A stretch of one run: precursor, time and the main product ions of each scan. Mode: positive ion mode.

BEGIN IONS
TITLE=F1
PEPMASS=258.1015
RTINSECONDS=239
99.080 2
105.033 21
106.036 3
117.091 8
118.093 2
145.070 4
160.990 8
163.076 32
164.079 19
166.056 4
173.050 3
179.003 15
189.041 2
191.061 4
197.012 39
197.084 34
198.021 2
206.091 17
209.068 6
215.022 53
216.024 4
218.069 2
231.091 4
233.033 5
239.127 3
240.135 4
255.052 3
258.102 100
END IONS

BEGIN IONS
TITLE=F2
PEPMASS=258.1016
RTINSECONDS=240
105.033 17
106.036 3
117.090 7
118.095 4
124.046 3
145.070 5
160.992 7
163.046 3
163.075 32
164.078 21
165.052 3
173.051 4
179.003 16
191.060 4
197.011 34
197.082 17
206.088 21
209.065 12
215.023 36
216.026 8
231.099 3
231.137 4
237.041 3
239.126 7
240.126 6
241.083 2
255.056 3
258.102 100
END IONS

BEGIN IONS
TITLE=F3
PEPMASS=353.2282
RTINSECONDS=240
81.034 3
95.056 5
107.087 6
121.102 5
123.076 3
144.091 3
161.004 3
163.076 3
178.046 4
185.133 3
191.058 3
197.019 6
197.083 3
197.108 3
215.020 4
217.160 3
258.100 3
269.030 3
280.115 4
282.274 3
305.128 7
309.180 3
319.232 3
335.153 3
336.289 3
337.248 4
351.235 8
353.230 100
END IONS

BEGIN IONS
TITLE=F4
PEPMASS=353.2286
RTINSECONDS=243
94.079 2
105.035 2
107.050 3
107.090 2
122.095 2
126.093 2
141.131 2
163.028 2
165.021 2
197.016 2
200.148 2
201.128 2
203.030 2
207.101 2
213.048 2
216.013 2
231.061 2
249.182 2
263.185 2
272.171 2
279.118 2
287.114 2
305.127 2
309.185 3
337.208 3
351.179 2
351.214 11
353.229 100
END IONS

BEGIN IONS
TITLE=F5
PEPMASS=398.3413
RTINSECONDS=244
396.327 10
398.342 100
END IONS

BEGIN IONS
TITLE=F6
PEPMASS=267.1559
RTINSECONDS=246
81.069 3
99.077 4
109.030 6
125.096 4
135.111 4
143.035 2
143.110 3
149.065 3
175.115 2
176.148 3
179.007 3
198.065 4
207.138 5
209.151 5
211.100 3
215.022 4
221.147 4
221.189 2
230.096 3
231.154 2
246.131 4
247.093 5
248.141 4
248.199 5
249.244 4
251.207 3
263.732 4
267.157 100
END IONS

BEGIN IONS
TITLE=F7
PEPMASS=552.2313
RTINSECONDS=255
86.092 5
264.090 6
309.132 7
337.111 7
339.105 7
393.206 6
395.226 10
396.230 6
413.236 43
414.236 12
431.246 25
449.259 18
493.189 6
511.202 15
511.684 6
529.214 100
530.213 20
531.223 7
532.215 6
533.198 9
547.220 22
548.220 6
549.311 8
549.356 7
550.260 6
550.331 8
550.379 8
552.232 6
END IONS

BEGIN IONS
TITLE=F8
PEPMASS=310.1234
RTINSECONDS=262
100.021 49
101.025 7
107.087 7
116.016 26
117.019 11
117.070 6
118.032 27
133.106 5
166.957 100
167.957 7
177.991 5
184.968 9
193.123 11
198.000 17
199.001 7
205.123 5
205.201 6
223.016 15
229.113 8
251.134 9
254.058 21
260.119 5
279.082 12
290.175 5
291.195 16
308.184 10
308.216 6
310.125 35
END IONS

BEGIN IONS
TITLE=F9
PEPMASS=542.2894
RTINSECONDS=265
103.038 3
162.112 100
163.116 8
337.105 8
339.176 3
381.180 3
483.216 10
484.215 5
542.293 34
END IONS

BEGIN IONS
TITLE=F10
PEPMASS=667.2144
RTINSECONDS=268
337.104 57
338.106 12
353.020 4
353.098 100
354.103 22
355.105 4
END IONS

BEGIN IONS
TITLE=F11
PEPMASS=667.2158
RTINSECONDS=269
337.104 36
338.107 10
353.100 100
353.224 3
354.102 16
END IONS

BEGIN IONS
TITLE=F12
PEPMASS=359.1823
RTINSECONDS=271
81.069 7
105.032 8
123.119 6
139.088 5
161.135 12
163.074 54
164.078 17
166.058 6
170.040 5
175.144 6
185.131 5
192.120 6
196.132 5
218.124 5
235.086 5
241.206 5
255.154 9
259.219 7
265.177 6
278.148 7
306.071 7
329.161 11
336.138 6
350.144 6
357.126 7
357.198 10
357.274 8
359.185 100
END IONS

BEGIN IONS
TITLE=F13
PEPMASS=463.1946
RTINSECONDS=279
122.069 2
133.088 2
149.127 3
158.150 2
160.123 2
197.103 2
201.158 2
225.183 2
250.220 3
254.069 2
261.145 2
266.126 3
272.140 2
276.125 2
282.166 2
304.131 2
309.257 5
309.281 3
321.129 2
347.111 10
355.256 5
422.276 2
431.032 2
447.309 5
453.697 2
461.206 5
461.273 5
463.195 100
END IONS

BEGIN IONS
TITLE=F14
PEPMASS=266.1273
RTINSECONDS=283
82.990 20
114.009 32
126.003 24
133.078 25
140.004 56
149.013 33
163.007 53
173.082 18
182.035 100
182.140 23
183.030 37
189.069 18
191.034 48
199.105 20
203.044 20
209.001 24
210.067 92
213.978 18
219.056 49
233.124 18
237.064 65
238.100 49
238.156 19
244.106 18
254.143 42
256.941 25
264.174 20
266.127 39
END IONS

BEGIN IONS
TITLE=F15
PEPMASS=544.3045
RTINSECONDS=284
103.039 4
162.112 100
163.114 7
211.149 5
233.075 6
249.185 5
251.121 6
260.191 3
295.144 3
335.226 4
337.108 25
341.186 4
415.156 3
418.215 8
485.233 11
486.224 4
507.508 4
511.324 12
529.343 3
544.305 26
END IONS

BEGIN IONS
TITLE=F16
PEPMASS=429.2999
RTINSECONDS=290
86.097 7
133.063 23
133.099 9
139.115 15
173.133 11
190.155 7
199.147 9
235.153 7
235.175 10
253.161 8
268.175 8
286.192 12
297.193 7
315.186 10
355.257 7
357.264 11
375.260 8
391.285 7
393.278 10
395.296 8
407.059 8
409.298 7
411.289 19
413.310 9
414.302 8
427.234 7
427.301 7
429.295 100
END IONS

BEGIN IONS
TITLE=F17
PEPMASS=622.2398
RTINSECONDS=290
157.084 9
163.120 7
167.117 6
233.079 12
248.914 6
253.095 7
259.100 6
279.124 7
307.028 7
307.093 26
307.189 7
309.089 6
309.207 10
335.215 7
337.102 100
338.108 34
339.116 6
364.425 6
365.126 6
415.224 8
430.217 6
438.274 8
523.224 6
541.011 11
565.235 8
606.279 10
607.339 7
620.380 15
END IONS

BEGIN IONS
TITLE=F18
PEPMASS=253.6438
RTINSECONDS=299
105.071 9
109.067 9
127.046 9
131.084 8
159.087 8
162.117 9
163.076 10
170.078 14
172.093 9
181.102 8
189.077 9
195.104 9
196.092 26
197.050 22
199.146 8
201.116 10
204.107 14
206.114 9
211.153 11
215.062 12
215.124 9
223.120 20
224.125 33
231.072 9
232.122 100
233.127 14
244.133 12
250.133 19
END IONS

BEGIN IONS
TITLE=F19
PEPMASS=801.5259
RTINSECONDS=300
411.251 100
412.254 26
413.266 37
414.270 9
604.389 3
799.511 5
801.526 5
END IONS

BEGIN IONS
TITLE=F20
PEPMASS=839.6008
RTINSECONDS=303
253.194 11
309.256 21
325.252 11
337.249 10
353.247 10
355.260 23
371.257 32
372.265 14
373.271 26
389.168 13
389.270 35
390.274 14
391.285 38
392.286 11
395.295 91
396.300 24
413.304 100
414.308 34
431.316 77
432.320 20
449.326 89
450.298 10
450.332 35
451.335 10
661.283 11
721.304 9
781.323 29
782.324 9
END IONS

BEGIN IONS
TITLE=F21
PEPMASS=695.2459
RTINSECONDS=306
337.105 16
381.130 100
382.133 28
383.144 4
693.412 4
END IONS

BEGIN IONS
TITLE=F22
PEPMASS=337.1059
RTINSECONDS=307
203.033 3
279.099 1
335.220 21
337.104 100
END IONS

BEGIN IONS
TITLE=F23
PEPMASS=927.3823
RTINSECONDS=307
119.083 2
143.086 6
167.083 3
205.102 4
229.922 2
247.148 3
247.934 5
305.189 7
320.946 3
365.206 6
366.221 4
447.213 3
565.964 3
567.256 5
627.276 5
678.973 5
687.307 4
747.327 7
748.334 3
749.311 4
790.987 6
807.337 10
867.358 26
868.370 11
923.010 49
924.012 19
925.033 4
927.384 100
END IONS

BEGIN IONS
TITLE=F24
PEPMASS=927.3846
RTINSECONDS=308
157.098 3
166.075 2
169.103 3
179.084 2
180.098 3
181.099 2
229.925 2
247.928 3
299.920 2
305.189 4
365.210 7
426.243 2
565.954 2
567.254 5
568.268 4
627.287 5
678.971 4
687.300 4
747.312 5
790.996 3
807.343 7
808.352 4
867.367 16
868.370 8
869.366 4
923.015 56
924.014 20
927.384 100
END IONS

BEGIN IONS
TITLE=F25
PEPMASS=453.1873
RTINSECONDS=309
86.095 11
121.101 19
123.039 10
146.108 13
151.079 13
153.060 16
172.126 12
201.161 12
205.154 14
213.120 18
247.093 13
296.092 11
298.238 12
307.195 10
323.076 10
335.232 11
353.180 12
413.260 26
414.265 14
414.303 16
415.286 19
415.333 16
419.340 16
432.314 16
435.330 11
444.180 12
446.261 12
453.183 100
END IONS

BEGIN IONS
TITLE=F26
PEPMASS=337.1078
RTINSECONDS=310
227.127 1
247.155 1
335.180 1
335.219 14
337.104 100
END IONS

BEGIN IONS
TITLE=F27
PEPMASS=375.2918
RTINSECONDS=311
83.048 4
119.087 5
121.028 4
123.112 5
133.103 7
135.118 4
149.061 7
149.134 6
151.111 6
163.074 7
173.131 8
179.065 7
181.122 7
187.149 9
195.141 7
215.177 5
217.194 4
247.163 8
275.203 6
321.263 4
355.262 13
356.274 6
357.226 5
357.278 100
358.283 18
359.255 6
373.279 7
375.289 4
END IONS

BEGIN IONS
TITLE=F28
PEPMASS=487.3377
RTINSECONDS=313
86.097 8
120.088 6
121.104 9
145.102 10
161.142 9
163.075 8
164.118 7
168.127 6
173.134 15
175.147 17
187.149 19
197.156 6
201.041 7
205.098 9
205.169 7
225.162 7
231.160 6
233.155 14
238.152 7
243.138 8
261.111 9
303.218 10
419.702 7
467.052 6
470.373 9
471.352 7
472.334 6
487.331 100
END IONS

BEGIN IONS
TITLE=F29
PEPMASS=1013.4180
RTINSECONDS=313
128.060 5
167.087 4
178.084 4
183.114 6
192.102 4
193.104 5
205.100 4
243.130 5
331.208 11
391.229 5
392.234 4
451.249 7
452.252 5
490.337 4
653.290 11
713.301 7
773.324 5
773.490 4
804.900 4
833.362 5
834.365 4
872.422 4
893.343 4
893.392 10
953.407 20
954.426 11
1010.868 4
1013.427 100
END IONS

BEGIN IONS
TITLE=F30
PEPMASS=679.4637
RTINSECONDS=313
335.215 7
337.106 45
338.110 12
357.275 4
362.368 3
363.116 4
364.116 5
365.136 100
366.140 22
381.136 4
387.211 3
413.261 4
677.444 4
679.462 64
END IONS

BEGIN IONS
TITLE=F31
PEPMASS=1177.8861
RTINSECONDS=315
339.268 6
357.279 100
358.283 26
375.289 13
376.293 3
785.593 42
786.596 23
787.602 6
END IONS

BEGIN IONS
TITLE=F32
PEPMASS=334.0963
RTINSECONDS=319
105.033 12
149.059 100
150.063 15
197.012 4
215.022 5
334.096 32
END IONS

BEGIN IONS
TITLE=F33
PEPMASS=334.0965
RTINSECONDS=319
105.033 12
149.060 100
150.063 12
215.023 3
334.097 39
END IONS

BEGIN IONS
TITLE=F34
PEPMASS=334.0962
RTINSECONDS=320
105.034 14
149.060 100
150.063 11
197.013 4
215.023 4
334.097 42
END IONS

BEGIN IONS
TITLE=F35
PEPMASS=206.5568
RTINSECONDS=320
81.070 3
83.085 4
104.984 4
105.033 100
106.036 13
117.005 4
121.101 3
124.088 10
136.981 4
142.073 5
145.149 8
150.981 4
160.988 10
163.026 4
165.072 4
165.112 12
166.088 9
171.114 4
176.995 4
178.997 5
182.123 5
186.041 4
187.090 5
195.047 24
195.114 4
197.012 33
204.055 19
END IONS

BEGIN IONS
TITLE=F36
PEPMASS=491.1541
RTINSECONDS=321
105.034 9
149.059 13
197.010 4
215.023 4
334.097 100
335.099 9
371.079 4
475.106 8
END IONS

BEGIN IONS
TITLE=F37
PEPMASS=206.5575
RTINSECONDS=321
84.045 3
100.993 5
105.034 100
106.030 6
148.088 3
159.995 4
160.991 19
165.112 10
166.119 5
176.995 4
177.999 4
179.004 12
180.010 4
190.114 4
195.021 6
195.050 37
196.979 5
197.010 18
198.013 3
204.054 16
END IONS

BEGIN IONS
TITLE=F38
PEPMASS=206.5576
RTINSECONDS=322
105.033 100
106.037 10
124.086 5
125.068 3
148.090 5
160.993 4
165.112 6
168.995 3
178.999 8
185.981 3
186.043 4
195.048 28
197.013 10
204.055 17
END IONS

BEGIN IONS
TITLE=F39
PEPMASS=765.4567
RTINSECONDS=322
149.059 100
150.062 12
315.123 20
316.123 4
337.099 4
347.017 6
397.308 13
415.320 16
451.044 21
452.046 4
469.053 15
END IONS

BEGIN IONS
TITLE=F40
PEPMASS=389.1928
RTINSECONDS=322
99.081 5
144.111 5
145.099 7
149.060 19
151.146 6
152.064 6
155.138 8
158.113 5
163.152 5
175.148 7
185.135 9
187.140 5
189.109 7
189.145 5
201.155 8
233.080 35
279.204 5
285.231 5
295.268 5
309.258 13
310.271 5
343.257 5
355.257 11
372.261 6
372.326 9
387.179 14
387.244 7
389.190 100
END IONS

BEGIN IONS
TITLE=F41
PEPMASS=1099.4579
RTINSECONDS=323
145.103 2
165.070 3
179.085 2
191.090 3
195.117 3
205.100 2
357.219 4
417.245 2
477.262 4
478.266 3
485.793 2
537.269 2
539.294 2
619.289 3
679.341 2
739.327 2
799.338 4
859.380 5
861.401 2
919.393 7
920.396 4
979.416 9
980.422 4
1039.442 13
1040.438 7
1041.457 3
1095.514 2
1099.455 100
END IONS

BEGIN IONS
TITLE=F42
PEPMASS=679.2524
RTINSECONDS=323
337.104 63
338.109 10
363.117 5
365.135 100
366.138 30
END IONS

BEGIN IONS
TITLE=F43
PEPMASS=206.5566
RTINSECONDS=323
77.037 7
83.058 5
95.051 12
105.032 100
106.037 12
107.039 9
116.997 13
124.088 11
124.954 6
148.085 18
150.985 15
151.112 7
153.990 7
160.974 8
165.111 37
166.094 18
179.003 20
180.002 7
182.040 7
194.016 9
195.010 7
195.052 67
197.013 81
198.015 11
204.054 62
END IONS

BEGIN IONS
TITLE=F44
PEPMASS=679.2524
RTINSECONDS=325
337.104 65
338.108 12
339.111 4
365.135 100
366.138 25
367.140 4
677.456 3
END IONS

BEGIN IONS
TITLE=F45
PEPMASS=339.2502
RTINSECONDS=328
337.104 100
339.250 10
END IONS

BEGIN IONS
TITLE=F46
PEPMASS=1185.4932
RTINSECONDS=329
119.087 4
169.101 3
181.106 3
185.094 3
197.121 3
233.129 3
251.147 4
327.209 2
383.242 4
563.309 3
563.343 3
645.260 3
705.326 3
765.353 3
825.354 3
826.356 3
945.411 4
1005.436 6
1006.447 3
1007.446 3
1065.438 12
1066.456 7
1067.452 3
1125.369 3
1125.480 18
1126.468 9
1127.492 3
1185.501 100
END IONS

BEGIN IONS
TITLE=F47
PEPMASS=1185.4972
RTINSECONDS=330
165.069 2
193.131 2
205.108 3
273.170 2
306.269 2
329.193 3
391.089 3
444.256 2
469.053 2
563.313 2
585.304 2
627.267 2
825.368 4
885.386 4
945.410 7
946.424 2
947.403 3
1005.443 9
1006.426 4
1007.439 4
1065.455 8
1066.380 2
1066.455 9
1125.483 16
1126.463 6
1127.491 3
1128.476 2
1185.495 100
END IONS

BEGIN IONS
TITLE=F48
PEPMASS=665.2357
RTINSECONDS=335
337.104 66
338.109 13
351.119 100
352.124 19
END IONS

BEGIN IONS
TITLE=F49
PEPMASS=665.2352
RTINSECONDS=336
337.104 80
338.108 18
351.120 100
352.123 21
END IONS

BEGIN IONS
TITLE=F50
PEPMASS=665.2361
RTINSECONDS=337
337.104 82
338.108 13
351.120 100
352.123 22
353.125 3
END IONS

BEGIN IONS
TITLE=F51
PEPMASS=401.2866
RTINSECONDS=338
105.036 3
105.070 1
109.100 3
111.112 1
119.083 1
123.866 2
133.063 1
133.101 2
137.130 2
149.060 4
159.122 1
163.074 2
167.113 2
177.046 1
196.997 1
197.127 2
205.121 1
230.759 2
249.053 2
263.135 1
364.307 2
365.311 1
371.225 2
383.253 1
385.264 1
399.201 2
399.328 3
401.288 100
END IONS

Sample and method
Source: Homo sapiens
MS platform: maXis
Preparation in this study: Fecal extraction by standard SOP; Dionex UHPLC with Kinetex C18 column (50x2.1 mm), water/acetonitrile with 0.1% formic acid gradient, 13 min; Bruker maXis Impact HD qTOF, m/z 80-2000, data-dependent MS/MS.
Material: feces
Project: Danone fermentation study
